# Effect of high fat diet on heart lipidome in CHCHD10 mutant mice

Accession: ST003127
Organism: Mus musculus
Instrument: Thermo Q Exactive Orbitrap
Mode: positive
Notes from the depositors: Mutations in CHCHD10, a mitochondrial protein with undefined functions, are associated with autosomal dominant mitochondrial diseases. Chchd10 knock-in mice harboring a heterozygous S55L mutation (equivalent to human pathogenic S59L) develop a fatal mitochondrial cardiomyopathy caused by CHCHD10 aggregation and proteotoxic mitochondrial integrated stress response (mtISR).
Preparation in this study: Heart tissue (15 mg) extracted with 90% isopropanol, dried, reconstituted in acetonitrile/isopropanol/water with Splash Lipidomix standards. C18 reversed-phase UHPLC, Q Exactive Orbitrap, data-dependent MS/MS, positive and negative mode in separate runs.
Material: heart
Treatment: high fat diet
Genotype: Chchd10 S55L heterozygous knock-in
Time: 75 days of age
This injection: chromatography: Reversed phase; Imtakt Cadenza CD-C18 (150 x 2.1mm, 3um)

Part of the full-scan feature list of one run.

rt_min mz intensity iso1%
23.16 1018.8207 1.0e6 89
23.16 651.6481 7.4e5 -
23.16 762.6597 6.0e5 -
23.16 967.7562 5.4e5 -
23.16 750.6601 5.1e5 -
23.18 648.7376 5.3e6 50
23.18 1056.8341 3.9e6 75
23.18 619.6011 1.1e6 -
23.18 890.7237 7.5e5 -
23.18 671.6337 6.1e5 59
23.18 633.6373 5.8e5 -
23.18 654.6395 5.0e5 -
23.18 940.7388 4.1e5 -
23.18 636.6640 3.8e5 -
23.18 920.3114 2.7e5 -
23.20 842.7077 2.5e6 57
23.20 706.6700 1.1e6 34
23.20 788.6749 1.1e6 54
23.20 611.5973 1.0e6 41
23.20 994.8207 8.0e5 95
23.20 1187.7512 7.2e5 82
23.20 594.5899 6.0e5 -
23.20 651.5349 5.6e5 -
23.20 806.5699 5.6e5 38
23.20 383.3305 5.4e5 -
23.20 787.6669 5.1e5 -
23.20 680.6555 5.0e5 -
23.20 573.4879 4.8e5 -
23.20 550.6285 4.2e5 -
23.20 698.2553 4.1e5 -
23.20 940.7884 3.8e5 72
23.20 732.7225 3.7e5 -
23.20 385.2734 3.5e5 -
23.20 549.4873 3.5e5 -
23.20 617.5132 2.9e5 -
23.20 824.7322 2.8e5 -
23.22 629.5463 4.4e6 48
23.22 865.7099 5.8e5 -
23.22 750.5592 5.5e5 -
23.22 710.6656 5.2e5 37
23.22 635.5414 5.1e5 -
23.22 607.5655 4.5e5 -
23.22 587.5395 4.3e5 -
23.22 759.5727 3.4e5 -
23.22 846.2917 3.2e5 61
23.22 776.6757 3.1e5 -
23.22 684.6501 3.0e5 -
23.22 696.6858 3.0e5 -
23.22 643.6056 2.8e5 -
23.22 740.7124 2.7e5 -
23.22 684.6135 2.7e5 -
23.24 992.7697 2.5e6 69
23.24 942.7533 2.2e6 60
23.24 894.8094 4.5e5 -
23.24 995.3310 3.1e5 -
23.24 710.7011 3.0e5 -
23.24 862.8936 2.6e5 -
23.26 1032.8348 3.7e6 75
23.26 738.6600 2.2e6 46
23.26 712.6446 2.0e6 47
23.26 724.7167 1.2e6 60
23.26 680.6912 7.2e5 54
23.26 794.6463 6.5e5 -
23.26 614.5717 5.6e5 -
23.26 631.5647 5.1e5 53
23.26 398.4355 4.0e5 -
23.26 1023.8835 3.9e5 90
23.26 982.8192 3.9e5 -
23.26 854.7437 3.1e5 -
23.28 1070.8505 1.3e6 59
23.28 997.8686 7.2e5 78
23.28 758.7016 6.3e5 55
23.28 522.5608 6.0e5 36
23.28 1018.7803 5.7e5 75
23.28 848.7685 4.6e5 -
23.28 634.5408 4.4e5 -
23.28 956.8023 3.0e5 65
23.28 680.4797 2.6e5 -
23.30 764.6758 3.5e6 58
23.30 838.7480 9.6e5 76
23.30 1059.8529 7.0e5 -
23.30 948.9674 3.7e5 59
23.30 638.5717 3.1e5 -
23.30 860.7325 2.6e5 -
23.30 738.0585 2.6e5 -
23.32 1008.8348 3.8e6 64
23.32 864.7643 1.8e6 62
23.32 916.7391 1.2e6 60
23.32 870.6956 1.2e6 64
23.32 338.3413 7.8e5 31
23.32 920.8243 6.6e5 57
23.32 715.6587 5.4e5 47
23.32 676.9995 3.7e5 -
23.32 732.6866 3.7e5 -
23.32 614.4829 2.7e5 -
23.32 895.8146 2.7e5 -
23.32 652.5370 2.5e5 -
23.34 890.7798 2.9e6 63
23.34 916.7953 2.2e6 65
23.34 856.7234 2.0e6 54
